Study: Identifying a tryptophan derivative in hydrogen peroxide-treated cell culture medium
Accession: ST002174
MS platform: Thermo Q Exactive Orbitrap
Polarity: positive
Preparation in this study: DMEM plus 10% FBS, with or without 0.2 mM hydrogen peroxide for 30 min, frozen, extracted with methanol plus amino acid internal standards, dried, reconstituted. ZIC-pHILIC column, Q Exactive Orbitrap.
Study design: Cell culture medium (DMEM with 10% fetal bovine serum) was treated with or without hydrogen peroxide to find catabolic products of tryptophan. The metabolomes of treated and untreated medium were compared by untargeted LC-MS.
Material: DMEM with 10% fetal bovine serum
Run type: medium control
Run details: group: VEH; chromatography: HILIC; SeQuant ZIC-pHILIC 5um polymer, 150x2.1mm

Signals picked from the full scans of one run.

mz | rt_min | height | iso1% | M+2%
226.1946 | 7.76 | 2.7e4 | - | -
343.1884 | 7.78 | 1.8e5 | 18 | -
301.0920 | 7.78 | 1.6e5 | 17 | -
87.0939 | 7.78 | 1.6e5 | - | -
106.0501 | 7.78 | 1.2e5 | - | -
80.0500 | 7.78 | 8.7e4 | - | -
239.1130 | 7.78 | 8.2e4 | - | -
115.0756 | 7.78 | 7.2e4 | - | -
285.1773 | 7.78 | 7.0e4 | - | -
416.2592 | 7.78 | 6.9e4 | - | -
180.1450 | 7.78 | 6.6e4 | - | -
261.0424 | 7.78 | 4.3e4 | - | -
262.1276 | 7.78 | 4.2e4 | - | -
432.2369 | 7.78 | 4.0e4 | - | -
91.0296 | 7.78 | 3.7e4 | - | -
628.3150 | 7.78 | 3.4e4 | - | -
248.1484 | 7.78 | 3.4e4 | - | -
514.3105 | 7.78 | 3.3e4 | - | -
97.0652 | 7.78 | 3.1e4 | - | -
91.1074 | 7.80 | 2.5e5 | - | -
280.1380 | 7.80 | 1.8e5 | 15 | -
206.1030 | 7.80 | 1.1e5 | - | -
137.1122 | 7.80 | 6.2e4 | - | -
213.0940 | 7.80 | 5.2e4 | - | -
131.6818 | 7.80 | 4.7e4 | - | -
350.2057 | 7.80 | 4.7e4 | - | -
153.0706 | 7.80 | 4.2e4 | - | -
82.0657 | 7.80 | 4.1e4 | - | -
183.0824 | 7.80 | 4.0e4 | - | -
270.2125 | 7.80 | 3.9e4 | - | -
132.5236 | 7.80 | 3.9e4 | - | -
326.1911 | 7.80 | 3.7e4 | - | -
125.0380 | 7.80 | 3.4e4 | - | -
161.1006 | 7.80 | 3.4e4 | - | -
192.0859 | 7.80 | 3.2e4 | - | -
131.6853 | 7.80 | 3.2e4 | - | -
113.0541 | 7.80 | 3.0e4 | - | -
438.2414 | 7.80 | 3.0e4 | - | -
301.1499 | 7.80 | 2.8e4 | - | -
176.0652 | 7.82 | 1.8e5 | - | -
212.1502 | 7.82 | 1.8e5 | - | -
252.1010 | 7.82 | 5.8e4 | - | -
336.1752 | 7.82 | 5.6e4 | - | -
236.1234 | 7.82 | 5.5e4 | - | -
180.1589 | 7.82 | 3.5e4 | - | -
147.9834 | 7.82 | 3.1e4 | - | -
461.6231 | 7.82 | 3.1e4 | - | -
87.0853 | 7.82 | 2.8e4 | - | -
194.0476 | 7.84 | 6.2e4 | - | -
423.2761 | 7.84 | 3.7e4 | - | -
184.0632 | 7.84 | 3.4e4 | - | -
342.0677 | 7.84 | 2.8e4 | - | -
194.0840 | 7.86 | 1.1e5 | - | -
205.0814 | 7.86 | 1.1e5 | - | -
127.0727 | 7.86 | 8.4e4 | - | -
192.0236 | 7.86 | 7.5e4 | - | -
170.0419 | 7.86 | 4.2e4 | - | -
212.2623 | 7.86 | 3.0e4 | - | -
106.0502 | 7.89 | 3.3e5 | - | -
125.0711 | 7.89 | 4.7e4 | - | -
117.1024 | 7.89 | 3.9e4 | - | -
197.1643 | 7.89 | 3.5e4 | - | -
150.1119 | 7.89 | 3.4e4 | - | -
115.0868 | 7.89 | 3.0e4 | - | -
456.8814 | 7.89 | 2.9e4 | - | -
286.1518 | 7.89 | 2.8e4 | - | -
155.1539 | 7.89 | 2.8e4 | - | -
227.0630 | 7.91 | 8.6e4 | - | -
161.0915 | 7.91 | 6.1e4 | - | -
302.1198 | 7.91 | 4.2e4 | - | -
200.1832 | 7.91 | 2.7e4 | - | -
133.0044 | 7.93 | 6.4e4 | - | -
88.0398 | 7.93 | 4.7e4 | - | -
156.0010 | 7.93 | 3.1e4 | - | -
93.0407 | 7.93 | 2.9e4 | - | -
138.0182 | 7.96 | 8.0e4 | - | -
253.0058 | 7.96 | 3.1e4 | - | -
135.1168 | 7.96 | 2.7e4 | - | -
156.1066 | 7.99 | 3.3e5 | - | -
140.0442 | 7.99 | 2.4e5 | - | -
194.0216 | 7.99 | 1.8e5 | - | -
91.0402 | 7.99 | 1.5e5 | - | -
154.0721 | 7.99 | 1.4e5 | - | -
212.1492 | 7.99 | 1.3e5 | - | -
87.0268 | 7.99 | 1.1e5 | - | -
155.9653 | 7.99 | 1.1e5 | - | -
156.1774 | 7.99 | 1.0e5 | - | -
138.0193 | 7.99 | 9.7e4 | - | -
164.9811 | 7.99 | 6.2e4 | - | -
178.0536 | 7.99 | 5.5e4 | - | -
121.0398 | 7.99 | 5.4e4 | - | -
361.1449 | 7.99 | 5.3e4 | - | -
144.1017 | 7.99 | 4.9e4 | - | -
211.9257 | 7.99 | 3.7e4 | - | -
234.0140 | 7.99 | 3.5e4 | - | -
134.0310 | 7.99 | 3.2e4 | - | -
104.0336 | 7.99 | 3.1e4 | - | -
109.0426 | 7.99 | 3.0e4 | - | -
152.0814 | 7.99 | 2.9e4 | - | -
157.0711 | 8.02 | 2.3e5 | - | -
